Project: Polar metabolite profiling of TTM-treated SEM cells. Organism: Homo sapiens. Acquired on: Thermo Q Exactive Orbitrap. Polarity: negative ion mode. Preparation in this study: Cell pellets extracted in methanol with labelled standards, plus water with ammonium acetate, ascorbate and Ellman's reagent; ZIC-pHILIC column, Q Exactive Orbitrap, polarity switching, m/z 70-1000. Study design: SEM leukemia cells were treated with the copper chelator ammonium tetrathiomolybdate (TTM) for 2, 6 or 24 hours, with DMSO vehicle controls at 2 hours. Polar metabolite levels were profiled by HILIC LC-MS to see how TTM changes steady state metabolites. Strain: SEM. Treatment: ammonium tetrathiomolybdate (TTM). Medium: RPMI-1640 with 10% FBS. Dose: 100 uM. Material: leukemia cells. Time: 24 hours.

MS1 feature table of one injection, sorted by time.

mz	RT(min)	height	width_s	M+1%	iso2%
182.993	12.41	2.5e5	59	-	-
139.993	12.41	2.5e5	27	-	-
268.046	12.41	1.9e5	33	-	-
276.987	12.41	1.9e5	69	-	-
288.917	12.43	1.3e6	35	-	-
197.979	12.43	5.2e5	18	-	-
154.996	12.43	2.7e5	7	-	-
420.078	12.43	2.5e5	47	-	-
356.062	12.43	2.1e5	54	-	-
216.023	12.43	2.1e5	14	-	-
197.996	12.45	4.6e5	14	-	-
330.046	12.47	1.9e6	22	17	-
246.990	12.47	1.4e6	6	-	-
177.004	12.47	1.0e6	13	-	-
297.911	12.47	4.8e5	19	-	-
386.073	12.47	3.9e5	26	-	-
125.002	12.47	3.2e5	25	-	-
319.011	12.47	2.0e5	9	-	-
133.014	12.49	3.0e6	15	-	-
286.919	12.49	2.7e6	35	10	-
197.977	12.49	5.0e5	25	-	-
204.015	12.49	3.9e5	14	-	-
108.992	12.49	3.9e5	22	-	-
125.006	12.49	2.7e5	32	-	-
125.994	12.49	2.4e5	35	-	-
135.986	12.49	2.3e5	27	-	-
139.015	12.51	2.5e5	15	-	-
178.992	12.51	2.3e5	85	-	-
161.045	12.51	2.3e5	101	-	-
383.083	12.51	2.2e5	45	-	-
316.039	12.51	2.2e5	43	-	-
461.057	12.53	2.7e5	35	-	-
290.023	12.53	2.0e5	20	-	-
334.050	12.53	1.9e5	84	-	-
462.895	12.54	2.5e5	32	-	-
219.968	12.54	2.3e5	22	-	-
185.045	12.56	2.8e5	31	-	-
298.056	12.56	1.9e5	78	-	-
275.040	12.58	3.0e6	28	11	-
161.009	12.58	2.2e6	14	6	-
289.020	12.58	1.8e6	24	-	-
333.046	12.58	1.6e6	125	-	-
372.057	12.58	1.5e6	18	13	-
257.030	12.58	1.2e6	28	-	-
127.003	12.58	1.2e6	20	-	-
217.035	12.58	9.9e5	40	-	-
229.035	12.58	9.1e5	30	-	-
378.048	12.58	6.8e5	38	-	-
405.067	12.58	6.3e5	50	-	-
273.061	12.58	4.9e5	22	-	-
269.030	12.58	4.3e5	78	-	-
73.029	12.58	3.9e5	21	-	-
211.024	12.58	3.6e5	65	-	-
229.958	12.58	3.5e5	21	-	-
326.925	12.58	3.4e5	52	-	-
369.067	12.58	3.2e5	32	-	-
198.999	12.58	2.9e5	14	-	-
328.923	12.58	2.7e5	54	-	-
377.052	12.58	2.3e5	28	-	-
397.041	12.58	1.9e5	37	-	-
201.004	12.60	3.2e6	15	-	-
396.970	12.60	2.6e5	21	-	-
109.040	12.62	4.1e5	11	-	-
321.046	12.68	1.7e6	59	-	-
246.990	12.68	1.1e6	7	-	-
202.007	12.68	3.6e5	12	-	-
139.003	12.68	2.6e5	80	-	-
349.077	12.68	2.1e5	69	-	-
397.062	12.68	1.9e5	57	-	-
197.045	12.68	1.9e5	33	-	-
317.051	12.70	3.5e6	19	14	-
219.014	12.70	2.9e6	14	9	-
233.030	12.70	1.1e6	81	-	-
304.031	12.70	9.8e5	17	-	-
300.036	12.70	8.2e5	69	-	-
85.999	12.70	6.9e5	364	-	-
171.030	12.70	5.3e5	57	-	-
260.041	12.70	4.8e5	22	-	-
295.885	12.70	4.0e5	47	-	-
311.040	12.70	3.6e5	56	-	-
312.036	12.70	3.4e5	96	-	-
152.035	12.70	3.4e5	34	-	-
196.025	12.70	3.2e5	30	-	-
354.046	12.70	2.6e5	45	-	-
135.045	12.70	2.2e5	40	-	-
124.004	12.70	2.0e5	54	-	-
240.014	12.72	2.2e6	18	10	-
331.066	12.72	3.9e5	28	-	-
139.040	12.72	3.4e5	25	-	-
283.045	12.72	3.2e5	43	-	-
142.998	12.72	3.0e5	14	-	-
285.061	12.72	2.2e5	34	-	-
292.039	12.72	2.0e5	51	-	-
287.040	12.74	8.9e5	98	-	-
268.009	12.74	6.7e5	69	27	-
521.982	12.74	6.2e5	22	-	-
185.009	12.74	3.4e5	38	-	-
297.882	12.74	2.9e5	53	-	-
313.056	12.74	1.9e5	57	-	-
329.014	12.74	1.9e5	19	-	-
352.052	12.76	1.2e6	40	15	-
123.008	12.76	6.5e5	77	-	-
252.998	12.76	5.4e5	18	-	-
228.999	12.76	3.9e5	17	-	-
309.046	12.78	3.2e6	27	-	-
265.019	12.78	9.1e5	22	-	-
416.083	12.78	3.8e5	19	-	-
141.019	12.78	3.1e5	96	-	-
341.051	12.78	2.9e5	70	-	-
543.950	12.78	2.8e5	21	-	-
402.067	12.78	2.1e5	126	-	-
296.041	12.78	1.9e5	89	-	-
101.024	12.80	6.9e5	37	-	-
240.998	12.82	1.9e5	28	-	-
112.988	12.84	1.4e6	14	-	-
310.049	12.84	4.1e5	28	-	-
145.014	12.86	2.9e6	18	6	-
228.015	12.86	4.0e5	24	-	-
87.009	12.88	1.5e6	18	-	-
170.993	12.88	8.5e5	17	-	-
276.072	12.88	8.4e5	18	-	-
445.062	12.88	3.2e5	91	-	-
371.062	12.88	3.0e5	53	-	-
384.057	12.88	2.6e5	103	-	-
301.020	12.90	3.0e6	45	11	-
371.025	12.90	1.3e6	19	20	-
320.062	12.90	8.7e5	18	13	-
340.031	12.90	5.1e5	21	-	-
267.014	12.90	3.2e5	88	-	-
284.041	12.90	2.6e5	108	-	-
381.031	12.90	2.0e5	15	-	-
391.051	12.92	2.0e6	31	14	-
379.051	12.92	9.1e5	38	15	-
295.030	12.92	6.1e5	26	-	-
153.019	12.92	5.5e5	86	-	-
409.062	12.92	3.8e5	57	-	-
321.966	12.92	3.6e5	32	-	-
477.068	12.92	2.8e5	22	-	-
506.082	12.92	2.5e5	22	-	-
341.015	12.94	1.2e6	19	17	-
353.036	12.94	9.5e5	18	-	-
507.079	12.94	6.9e5	19	22	-
180.030	12.94	4.2e5	28	-	-
250.028	12.96	2.3e5	21	-	-
109.029	12.96	2.0e5	66	-	-
177.040	13.00	3.1e5	19	-	-
414.067	13.00	2.6e5	96	-	-
475.072	13.00	2.4e5	104	-	-
347.062	13.02	8.2e5	72	-	-
306.046	13.02	4.6e5	38	-	-
224.020	13.02	3.9e5	64	-	-
213.040	13.02	2.9e5	37	-	-
240.870	13.02	2.0e5	33	-	-
429.067	13.02	2.0e5	103	-	-
271.009	13.04	1.7e6	24	12	-
243.014	13.04	9.6e5	63	11	-
254.030	13.04	9.5e5	15	-	-
225.999	13.04	4.9e5	18	-	-
322.041	13.04	3.6e5	21	-	-
451.073	13.04	2.6e5	32	-	-
325.041	13.06	4.4e5	69	-	-
313.997	13.06	1.9e5	12	-	-
136.040	13.08	3.4e5	58	-	-
449.057	13.08	3.2e5	98	-	-
235.009	13.10	2.6e6	18	8	-
232.010	13.10	2.3e5	36	-	-
195.029	13.10	2.0e5	111	-	-
505.082	13.12	1.9e5	41	-	-
261.025	13.14	2.3e6	43	10	-
276.036	13.14	1.5e6	15	10	-
232.046	13.14	1.3e6	13	-	-
189.040	13.16	5.3e5	20	-	-
248.973	13.16	2.0e5	183	-	-
210.040	13.16	2.0e5	36	-	-
215.019	13.24	1.0e6	15	-	-
169.014	13.24	5.3e5	94	-	-
283.009	13.24	4.2e5	51	-	-
158.993	13.24	2.6e5	15	-	-
155.000	13.24	2.3e5	21	-	-
187.966	13.26	1.6e6	15	-	-
393.067	13.26	1.3e6	18	12	-
204.999	13.26	1.2e6	15	-	-
143.976	13.26	7.3e5	14	-	-
204.015	13.26	3.8e5	14	-	-
369.046	13.26	2.8e5	111	-	-
164.028	13.26	2.6e5	20	-	-
297.036	13.26	2.6e5	15	-	-
132.030	13.27	4.3e5	15	-	-
213.004	13.31	1.6e6	13	10	-
314.999	13.31	3.0e5	15	-	-
400.051	13.31	2.8e5	120	-	-
218.030	13.31	2.4e5	20	-	-
201.999	13.33	4.1e5	13	-	-
130.014	13.33	2.8e5	14	-	-
346.041	13.33	2.4e5	98	-	-
174.040	13.33	1.9e5	17	-	-
315.035	13.35	1.5e6	24	10	-
181.014	13.35	1.2e6	77	-	-
228.998	13.35	7.9e5	13	-	-
270.025	13.35	7.9e5	31	-	-
403.051	13.35	7.7e5	98	-	-
327.035	13.35	6.2e5	109	-	-
370.041	13.35	5.7e5	28	-	-
182.046	13.35	5.2e5	202	-	-
313.019	13.35	5.1e5	76	-	-
399.056	13.35	2.7e5	117	-	-
316.031	13.37	7.8e5	30	-	-
286.020	13.37	2.8e5	68	-	-
350.036	13.39	3.8e5	17	-	-
388.051	13.41	2.3e5	63	-	-
304.039	13.43	2.1e5	87	-	-
174.988	13.45	4.5e5	14	-	-
394.061	13.45	3.3e5	21	-	-
385.041	13.51	3.7e5	115	-	-
376.051	13.51	2.2e5	85	-	-
225.004	13.53	1.9e6	24	11	-
331.030	13.53	1.7e6	83	13	-
187.024	13.53	1.7e6	21	9	-
265.019	13.53	1.6e6	18	9	-
359.025	13.53	1.0e6	38	-	-
419.046	13.53	9.3e5	39	-	-
175.024	13.53	7.2e5	27	-	-
227.019	13.53	7.2e5	36	-	-
262.020	13.53	2.8e5	26	-	-
418.061	13.53	1.8e5	65	-	-
210.004	13.55	1.4e6	17	9	-
361.041	13.55	9.3e5	110	12	-
292.031	13.55	3.9e5	39	-	-
355.030	13.55	3.8e5	177	-	-
463.072	13.55	2.8e5	121	-	-
122.024	13.57	5.2e5	26	-	-
199.024	13.57	5.0e5	79	-	-
383.025	13.59	4.2e5	20	-	-
364.051	13.59	2.4e5	33	-	-
302.051	13.61	2.9e6	14	12	-
140.983	13.61	2.7e6	14	5	-
166.014	13.61	9.0e5	21	-	-
287.004	13.61	7.1e5	15	-	-
210.992	13.61	6.4e5	12	-	-
240.051	13.61	5.2e5	17	-	-
342.045	13.63	5.3e5	19	-	-
337.020	13.65	3.0e5	9	-	-
427.051	13.65	2.1e5	83	-	-
373.041	13.67	2.1e6	31	16	-
165.019	13.67	1.0e6	313	9	-
343.030	13.67	8.3e5	95	-	-
323.025	13.67	6.3e5	30	-	-
209.009	13.67	5.8e5	21	-	-
282.025	13.67	5.4e5	19	-	-
255.014	13.67	5.0e5	100	-	-
433.062	13.67	4.7e5	105	-	-
377.036	13.67	4.1e5	95	-	-
365.036	13.67	3.7e5	57	-	-
415.051	13.67	3.4e5	93	-	-
431.046	13.67	3.3e5	92	-	-
407.047	13.67	3.1e5	87	-	-
328.030	13.67	2.8e5	91	-	-
281.030	13.67	2.5e5	91	-	-
264.998	13.67	2.2e5	18	-	-
467.067	13.67	2.1e5	26	-	-
324.036	13.67	2.0e5	148	-	-
487.072	13.67	2.0e5	32	-	-
355.051	13.71	4.5e5	17	-	-
358.041	13.71	2.8e5	79	-	-
302.015	13.73	2.3e5	17	-	-
309.025	13.73	1.9e5	124	-	-
154.998	13.75	6.6e5	27	-	-
198.988	13.77	2.2e6	14	9	-
157.014	13.81	3.5e6	13	7	-
151.003	13.81	1.1e6	33	-	-
334.041	13.83	7.3e5	26	-	-
437.057	13.83	6.2e5	31	-	-
194.993	13.83	5.0e5	55	-	-
315.046	13.83	3.9e5	25	-	-
208.025	13.83	1.9e5	238	-	-
112.004	13.95	5.0e5	15	-	-
345.010	13.95	4.6e5	26	-	-
237.025	13.95	3.9e5	18	-	-
281.014	13.99	2.0e5	23	-	-
396.970	14.01	2.0e5	15	-	-
295.009	14.03	4.1e5	28	-	-
413.036	14.03	2.1e5	104	-	-
247.009	14.05	7.6e5	20	11	-
522.072	14.09	2.1e5	21	-	-
273.025	14.11	1.7e6	48	-	-
240.998	14.11	1.3e6	19	9	-
259.009	14.11	1.2e6	24	10	-
329.051	14.11	6.5e5	34	-	-
401.036	14.11	4.9e5	62	-	-
298.020	14.11	4.8e5	21	-	-
304.031	14.11	4.4e5	20	-	-
293.014	14.11	2.8e5	58	-	-
339.035	14.11	2.2e5	149	-	-
238.983	14.11	2.0e5	32	-	-
212.020	14.13	7.7e5	17	-	-
288.949	14.19	2.7e6	7	-	-
210.972	14.19	2.4e6	11	-	-
287.953	14.19	6.6e5	11	-	-
209.976	14.19	6.6e5	9	-	-
171.910	14.19	6.1e5	7	-	-
270.938	14.19	4.8e5	7	-	-
387.020	14.19	4.5e5	19	-	-
366.927	14.19	3.7e5	14	-	-
256.009	14.19	3.2e5	26	-	-
289.948	14.19	2.8e5	15	-	-
290.023	14.19	2.1e5	28	-	-
317.015	14.26	6.2e5	26	-	-
396.970	14.28	2.0e5	24	-	-
347.025	14.30	6.5e5	109	-	-
213.004	14.30	6.1e5	24	-	-
305.015	14.30	3.6e5	82	-	-
329.015	14.30	3.3e5	85	-	-
241.035	14.30	3.2e5	19	-	-
302.015	14.42	1.8e6	15	10	-
196.976	14.44	1.7e6	13	-	-
183.112	14.44	1.3e6	26	-	-
213.999	14.44	6.0e5	13	-	-
195.086	14.44	4.3e5	30	-	-
170.009	14.44	3.0e5	18	-	-
275.051	14.44	1.9e5	14	-	-
178.059	14.50	1.8e5	24	-	-
131.082	14.52	5.4e5	27	-	-
117.928	14.54	4.5e5	75	-	-
375.020	14.64	2.0e5	40	-	-
226.983	14.64	1.9e5	12	-	-
272.883	14.66	2.4e6	70	-	-
195.905	14.66	1.4e6	69	8	-
251.015	14.66	7.2e5	166	-	-
275.004	14.66	6.9e5	19	12	-
198.954	14.66	4.9e5	364	-	-
273.882	14.66	4.8e5	64	-	-
192.911	14.66	4.4e5	69	-	-
350.860	14.66	3.6e5	71	29	-
258.025	14.66	3.2e5	17	-	-
231.014	14.66	3.0e5	18	-	-
112.937	14.66	2.8e5	38	-	-
389.036	14.68	7.0e5	24	18	-
196.903	14.68	3.4e5	57	-	-
114.934	14.68	2.0e5	60	-	-
149.009	14.70	2.4e5	19	-	-
274.880	14.72	2.2e5	64	-	-
325.020	14.80	6.1e5	30	12	-
155.035	14.84	2.4e5	37	-	-
209.009	14.86	1.4e6	29	12	-
225.999	14.86	9.0e5	40	11	-
228.998	14.88	9.5e5	17	9	-
252.998	14.95	1.0e6	41	11	-
228.015	14.95	4.5e5	14	-	-
249.025	14.95	3.2e5	13	-	-
221.009	14.97	2.8e5	18	-	-
106.041	14.99	3.7e5	11	-	-
259.009	15.01	3.0e6	15	9	-
187.024	15.03	7.0e5	14	11	-
128.010	15.03	2.0e5	349	-	-
335.025	15.11	8.7e5	18	13	-
137.024	15.13	4.1e5	41	-	-
241.994	15.13	2.9e5	18	-	-
106.041	15.15	1.0e6	6	-	-
109.040	15.15	5.5e5	5	-	-
83.025	15.15	2.8e5	7	-	-
258.920	15.17	4.7e5	323	-	-
288.949	15.21	2.2e6	5	-	-
210.972	15.21	2.0e6	5	-	-
293.175	15.21	1.5e6	361	21	-
275.004	15.21	1.1e6	16	9	-
287.953	15.21	5.6e5	5	-	-
209.976	15.21	5.1e5	6	-	-
270.938	15.21	4.4e5	5	-	-
217.035	15.21	3.6e5	5	-	-
231.014	15.21	2.9e5	17	-	-
366.927	15.21	2.7e5	7	-	-
221.030	15.21	2.5e5	6	-	-
312.036	15.27	2.3e5	24	-	-
165.092	15.29	2.1e5	322	-	-
213.981	15.39	1.1e6	30	-	-
88.988	15.41	3.2e6	5	-	-
410.960	15.41	2.6e6	22	16	8
288.949	15.41	1.6e6	5	-	-
210.972	15.41	1.3e6	5	-	-
287.953	15.41	4.2e5	5	-	-
209.976	15.41	3.1e5	7	-	-
270.938	15.41	3.0e5	5	-	-
366.927	15.41	2.7e5	6	-	-
106.041	15.49	9.3e5	5	-	-
109.040	15.49	5.0e5	5	-	-
83.025	15.49	4.3e5	5	-	-
288.949	15.55	1.3e6	5	-	-
210.972	15.55	1.1e6	5	-	-
287.953	15.55	3.0e5	5	-	-
270.938	15.55	2.3e5	5	-	-
287.004	15.65	1.5e6	17	12	-
444.947	15.65	3.5e5	24	-	-
171.030	15.65	2.8e5	20	-	-
243.014	15.65	2.0e5	27	-	-
210.988	15.75	3.3e5	20	-	-
288.949	15.77	1.4e6	5	-	-
364.990	15.77	1.2e6	6	16	-
313.019	15.77	8.8e5	20	14	-
210.972	15.77	8.5e5	5	-	-
287.953	15.77	4.3e5	6	-	-
